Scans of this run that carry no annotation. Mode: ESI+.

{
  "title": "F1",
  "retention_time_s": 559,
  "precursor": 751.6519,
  "mass_to_charge": [59.0647, 215.1802, 365.1457, 365.1617, 381.3439, 383.1692, 383.1842, 429.3658, 439.3737, 463.3833, 519.4214, 519.4534, 523.4643, 710.3882, 733.5048, 751.6476],
  "ab": [12.2, 1.1, 4.4, 2.8, 0.7, 3.7, 4.5, 2.4, 3.2, 4.9, 0.9, 2.6, 1.8, 8.2, 1.0, 100.0]
}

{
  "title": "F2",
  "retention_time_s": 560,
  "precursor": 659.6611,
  "mass_to_charge": [291.1937, 360.3514, 361.3535, 640.6206, 641.6293],
  "ab": [2.1, 8.8, 10.6, 3.0, 100.0]
}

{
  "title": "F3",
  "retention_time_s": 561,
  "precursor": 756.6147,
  "mass_to_charge": [337.2421, 355.2523, 397.3009, 415.3072, 416.3036, 696.5824, 714.5976, 756.6042],
  "ab": [17.6, 8.0, 1.6, 1.4, 1.4, 40.2, 5.0, 100.0]
}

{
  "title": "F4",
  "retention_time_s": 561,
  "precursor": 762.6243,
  "mass_to_charge": [343.2590, 463.3782, 465.3924, 491.4062, 517.4187, 519.4417, 545.4532, 547.4715, 573.4856, 575.5031, 601.5159, 680.6188, 702.6004, 745.6347],
  "ab": [2.0, 12.7, 33.0, 14.1, 3.1, 8.1, 11.3, 3.9, 12.1, 2.4, 13.9, 100.0, 7.2, 4.7]
}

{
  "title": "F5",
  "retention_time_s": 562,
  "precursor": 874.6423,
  "mass_to_charge": [59.0626, 195.0371, 217.0175, 578.5264, 579.5343, 601.5052, 680.6166, 682.6047, 689.6414, 792.6143, 857.6932, 857.7309, 857.7599, 874.6427],
  "ab": [2.3, 6.8, 59.0, 12.5, 2.3, 8.9, 100.0, 2.2, 6.1, 3.0, 2.5, 3.9, 5.0, 77.8]
}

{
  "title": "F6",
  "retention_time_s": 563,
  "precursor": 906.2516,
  "mass_to_charge": [147.0658, 207.0325, 221.0851, 225.0432, 266.9989, 281.0516, 295.1034, 299.0616, 341.0179, 355.0702, 359.0282, 369.1212, 400.9839, 415.0363, 429.0880, 489.0542, 503.1063, 577.1245, 651.1425, 889.2271, 903.3420, 906.2527],
  "ab": [1.7, 2.6, 10.7, 1.5, 2.6, 11.9, 4.7, 2.6, 14.1, 35.8, 3.0, 2.1, 2.6, 4.7, 49.1, 2.3, 6.4, 2.4, 2.5, 5.1, 2.2, 100.0]
}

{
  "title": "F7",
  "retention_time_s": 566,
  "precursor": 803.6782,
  "mass_to_charge": [59.0640, 523.3768, 525.3897, 547.3806, 575.4964, 597.4898, 743.4531, 785.5917, 785.7451, 803.6806],
  "ab": [12.3, 1.1, 0.9, 1.2, 1.3, 4.7, 17.1, 2.6, 3.9, 100.0]
}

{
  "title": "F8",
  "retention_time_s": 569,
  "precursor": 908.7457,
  "mass_to_charge": [207.0328, 221.0846, 222.0854, 223.0824, 266.9993, 281.0512, 282.0520, 283.0493, 341.0180, 342.0183, 343.0140, 355.0701, 356.0706, 357.0673, 429.0881, 430.0873, 431.0866, 505.1045, 597.4858, 599.5008, 891.2278, 891.7026],
  "ab": [10.7, 37.6, 10.8, 9.7, 10.9, 36.7, 13.9, 14.9, 44.2, 20.9, 32.5, 92.5, 47.7, 60.3, 100.0, 72.0, 95.6, 10.7, 30.6, 21.3, 16.1, 13.7]
}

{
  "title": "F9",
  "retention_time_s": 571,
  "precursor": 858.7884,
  "mass_to_charge": [195.0371, 196.0388, 313.2732, 547.4682, 549.4869, 561.4511, 573.4819, 575.5027, 585.4489, 599.5028, 601.5239, 613.4753, 627.5349, 763.4980, 775.5237, 793.5469, 823.6699, 841.6902, 858.7957],
  "ab": [17.9, 2.5, 2.5, 100.0, 43.9, 2.0, 4.9, 26.2, 2.8, 6.8, 3.5, 2.5, 2.7, 3.0, 2.0, 2.5, 3.7, 29.3, 12.6]
}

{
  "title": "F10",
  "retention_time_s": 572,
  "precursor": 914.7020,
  "mass_to_charge": [267.2132, 277.2182, 285.2224, 551.4995, 569.4583, 575.4997, 577.5173, 591.5014, 595.4685, 597.4849, 599.5034, 601.5133, 603.5343, 613.4807, 615.4975, 617.5137, 619.4693, 621.4927, 623.5025, 643.4725, 879.7413, 897.7520],
  "ab": [5.8, 8.2, 10.3, 4.2, 7.1, 4.5, 53.2, 5.1, 33.6, 15.4, 18.5, 17.5, 40.8, 7.7, 91.0, 32.8, 6.3, 8.2, 15.1, 4.6, 89.5, 100.0]
}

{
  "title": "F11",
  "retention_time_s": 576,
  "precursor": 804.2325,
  "mass_to_charge": [207.0331, 223.0628, 266.9995, 281.0515, 297.0831, 341.0116, 355.0677, 359.0306, 371.1007, 429.0874, 445.1186, 499.6778, 500.6821, 501.6934, 503.1019, 506.4095, 519.1354, 523.5258, 577.1378, 601.5111, 786.6491, 804.2352],
  "ab": [9.5, 22.4, 11.1, 36.0, 18.1, 23.6, 100.0, 8.7, 71.9, 39.5, 32.9, 12.9, 13.3, 10.4, 12.3, 6.5, 7.7, 5.4, 10.4, 7.5, 7.1, 55.8]
}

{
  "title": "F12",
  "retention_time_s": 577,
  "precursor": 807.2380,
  "mass_to_charge": [59.0631, 223.0647, 281.0499, 282.0522, 283.0457, 297.0822, 299.0882, 343.0135, 355.0697, 356.0703, 357.0659, 358.0641, 371.0988, 372.1035, 373.0954, 374.0944, 430.1004, 445.1235, 446.1195, 505.1002, 577.5204, 807.2303],
  "ab": [58.3, 20.5, 29.2, 23.4, 25.1, 20.0, 20.5, 18.1, 69.0, 32.6, 36.8, 19.4, 46.8, 23.3, 33.9, 13.6, 24.8, 21.0, 19.1, 15.8, 22.8, 100.0]
}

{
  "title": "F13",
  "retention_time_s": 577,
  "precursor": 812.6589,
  "mass_to_charge": [135.1142, 184.0753, 197.0813, 237.1057, 313.2714, 341.3028, 399.2467, 515.4092, 515.4965, 521.4479, 539.4072, 539.4384, 551.4822, 577.5260, 599.4950, 601.5372, 752.3833, 763.6075, 777.5582, 777.6409, 795.6191, 795.6674],
  "ab": [9.9, 79.8, 100.0, 21.3, 12.5, 9.8, 8.5, 14.5, 9.7, 12.1, 7.8, 9.9, 10.8, 7.7, 7.8, 10.4, 11.7, 11.8, 11.9, 11.9, 73.5, 25.0]
}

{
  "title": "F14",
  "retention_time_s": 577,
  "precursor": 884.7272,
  "mass_to_charge": [549.4859, 573.4834, 575.5001, 587.4625, 601.5150, 611.4651, 613.4805, 625.5151, 849.6953, 867.7032, 884.7288],
  "ab": [1.8, 38.2, 74.0, 2.1, 3.4, 3.3, 1.5, 5.2, 2.2, 19.4, 100.0]
}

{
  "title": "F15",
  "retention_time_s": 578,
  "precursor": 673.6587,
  "mass_to_charge": [301.2928, 303.3006, 319.3004, 336.3256, 338.3416, 632.5255, 638.6190, 639.5908, 656.6304, 673.6576],
  "ab": [3.2, 3.6, 10.7, 10.0, 23.1, 2.3, 4.9, 4.1, 100.0, 31.4]
}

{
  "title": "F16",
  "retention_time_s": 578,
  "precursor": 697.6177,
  "mass_to_charge": [59.0626, 370.3589, 580.5302, 582.5456, 635.1851, 662.6031, 680.4389, 697.6188],
  "ab": [14.6, 7.1, 1.6, 4.9, 0.9, 0.9, 0.9, 100.0]
}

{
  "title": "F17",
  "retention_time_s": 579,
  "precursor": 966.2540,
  "mass_to_charge": [221.0857, 281.0518, 295.1062, 299.0679, 341.0218, 355.0682, 415.0358, 429.0856, 429.3680, 445.3597, 445.3743, 503.1100, 604.5326, 604.5632, 770.6008, 771.6246, 796.6707, 905.8894, 906.1835, 926.2739, 948.8352, 966.2590],
  "ab": [2.1, 4.6, 1.7, 0.9, 2.6, 8.1, 1.9, 10.1, 5.6, 3.1, 2.1, 10.3, 3.7, 1.5, 0.7, 5.5, 0.7, 2.9, 0.7, 0.7, 2.6, 100.0]
}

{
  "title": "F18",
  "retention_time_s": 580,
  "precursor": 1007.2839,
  "mass_to_charge": [59.0644, 217.0082, 251.2574, 603.5175, 618.9886, 723.7677, 813.0584, 883.1292, 921.7158, 924.8206, 949.4417, 1007.2847],
  "ab": [2.7, 1.3, 1.1, 0.5, 2.8, 0.6, 1.3, 2.0, 2.0, 2.0, 21.1, 100.0]
}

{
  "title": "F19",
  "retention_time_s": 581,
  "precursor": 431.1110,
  "mass_to_charge": [116.9685, 134.9780, 195.0352, 237.0830, 237.1075, 344.9630, 387.0113],
  "ab": [27.4, 6.1, 82.1, 100.0, 3.5, 3.4, 3.6]
}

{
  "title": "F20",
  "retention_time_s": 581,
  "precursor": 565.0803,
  "mass_to_charge": [116.9701, 195.0356, 268.9511, 295.0091, 310.9971, 329.0036, 353.0416, 371.0533, 565.0780],
  "ab": [2.7, 24.4, 4.1, 3.3, 7.3, 16.0, 6.1, 100.0, 3.7]
}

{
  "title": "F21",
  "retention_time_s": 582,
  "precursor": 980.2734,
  "mass_to_charge": [147.0664, 207.0325, 221.0848, 225.0428, 266.9992, 281.0509, 295.1032, 299.0617, 341.0176, 355.0691, 359.0279, 369.1210, 400.9838, 415.0357, 429.0869, 489.0527, 503.1049, 577.1224, 725.1584, 963.2457, 977.1156, 980.2686],
  "ab": [3.2, 4.5, 16.6, 2.9, 3.0, 27.3, 10.3, 9.8, 17.0, 34.6, 4.6, 7.0, 2.8, 13.0, 47.5, 3.0, 47.1, 2.5, 3.2, 13.9, 5.1, 100.0]
}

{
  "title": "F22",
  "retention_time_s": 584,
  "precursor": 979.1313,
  "mass_to_charge": [59.0601, 221.0783, 281.0469, 369.3574, 621.8901, 679.5627, 809.7155, 821.6766, 896.6832, 896.7128, 943.8083, 943.8457, 961.7797, 961.8226],
  "ab": [3.5, 5.0, 15.1, 13.0, 11.3, 17.7, 6.4, 12.9, 27.0, 13.5, 45.1, 41.6, 28.0, 100.0]
}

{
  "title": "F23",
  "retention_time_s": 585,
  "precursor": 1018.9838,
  "mass_to_charge": [116.9713, 195.0374, 356.0733, 673.4949, 714.7781, 824.6551, 824.7033, 824.7204, 898.8842, 988.2474],
  "ab": [10.2, 48.2, 17.8, 6.1, 6.3, 63.8, 20.3, 6.8, 7.1, 100.0]
}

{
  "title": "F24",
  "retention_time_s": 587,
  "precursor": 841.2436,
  "mass_to_charge": [223.0640, 281.0514, 297.0815, 341.0182, 355.0683, 371.1002, 429.0872, 445.1190, 495.4367, 519.4360, 521.4554, 543.4374, 567.4416, 573.4828, 575.5029, 595.4724, 599.4965, 601.5154, 623.5040, 628.9910, 823.6722, 841.2414],
  "ab": [15.5, 35.8, 14.7, 33.0, 100.0, 94.6, 41.8, 39.3, 85.4, 24.0, 24.9, 17.5, 31.8, 32.9, 24.6, 17.4, 16.1, 53.0, 17.0, 21.7, 32.1, 99.9]
}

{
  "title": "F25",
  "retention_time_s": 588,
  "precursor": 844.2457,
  "mass_to_charge": [261.2200, 262.2245, 355.0703, 543.4417, 544.4395, 545.4527, 546.4565, 547.4674, 548.4717, 549.4768, 571.4670, 572.4717, 573.4777, 574.4908, 597.4821, 598.4875, 599.4985, 600.5034, 808.6830, 826.6932, 827.6972, 844.2396],
  "ab": [5.9, 3.2, 2.8, 4.0, 9.9, 50.4, 100.0, 42.6, 73.2, 5.1, 14.8, 32.4, 6.6, 10.3, 19.6, 53.7, 18.5, 38.9, 8.2, 65.5, 6.7, 6.3]
}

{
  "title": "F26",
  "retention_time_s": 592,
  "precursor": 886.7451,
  "mass_to_charge": [313.2739, 575.5022, 577.5162, 587.4677, 589.4775, 599.4948, 601.5089, 603.5348, 613.4785, 851.7112, 869.7151, 886.7421],
  "ab": [2.1, 63.5, 51.6, 1.6, 1.6, 3.6, 1.4, 2.2, 3.5, 2.8, 19.2, 100.0]
}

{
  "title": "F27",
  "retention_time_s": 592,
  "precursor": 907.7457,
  "mass_to_charge": [59.0638, 207.0377, 281.0543, 341.0203, 355.0711, 429.0821, 429.3777, 430.0810, 445.3656, 575.4979, 577.5176, 619.5521, 634.5342, 745.6348, 822.6507, 847.6081, 847.6416, 849.6912, 886.6661, 889.8282, 890.7429, 907.7433],
  "ab": [3.8, 1.1, 1.0, 5.3, 3.4, 2.2, 1.5, 3.5, 5.3, 3.2, 3.1, 1.2, 0.9, 2.3, 5.1, 7.4, 12.1, 1.8, 1.5, 2.2, 1.5, 100.0]
}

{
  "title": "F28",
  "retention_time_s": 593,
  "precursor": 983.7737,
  "mass_to_charge": [59.0636, 281.0496, 282.0527, 283.0465, 341.0166, 355.0714, 356.0695, 357.0649, 429.0887, 430.0876, 431.0915, 505.1045, 637.4739, 639.4951, 898.6870, 901.7090, 915.6349, 923.6639, 923.7040, 925.7122, 939.6893, 983.7754],
  "ab": [4.0, 2.1, 1.8, 1.5, 1.8, 3.4, 2.8, 2.1, 1.8, 1.8, 1.6, 2.5, 2.9, 1.6, 8.0, 11.9, 2.2, 6.1, 2.5, 1.6, 4.4, 100.0]
}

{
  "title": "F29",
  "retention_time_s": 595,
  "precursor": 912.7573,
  "mass_to_charge": [339.2896, 575.4974, 577.5170, 599.5009, 601.5166, 603.5312, 613.4826, 615.4984, 625.5168, 877.7242, 895.7307, 912.7599],
  "ab": [1.6, 3.6, 7.0, 3.5, 52.9, 33.3, 4.6, 1.4, 4.7, 1.9, 17.2, 100.0]
}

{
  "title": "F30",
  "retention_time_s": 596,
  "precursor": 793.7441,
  "mass_to_charge": [263.2365, 492.4119, 493.4252, 494.4262, 495.4389, 496.4427, 519.4385, 520.4420, 521.4530, 522.4580, 547.4700, 548.4733, 549.4851, 550.4883, 575.5009, 576.5042, 577.5175, 578.5175, 603.5280, 604.5333, 776.6790, 791.1685],
  "ab": [4.0, 3.4, 24.7, 40.3, 62.0, 96.2, 48.4, 91.7, 17.8, 29.6, 29.1, 61.8, 6.6, 15.5, 36.4, 100.0, 4.4, 11.9, 4.3, 15.6, 7.7, 4.0]
}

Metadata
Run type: pooled QC
Method: positive ion mode
Project: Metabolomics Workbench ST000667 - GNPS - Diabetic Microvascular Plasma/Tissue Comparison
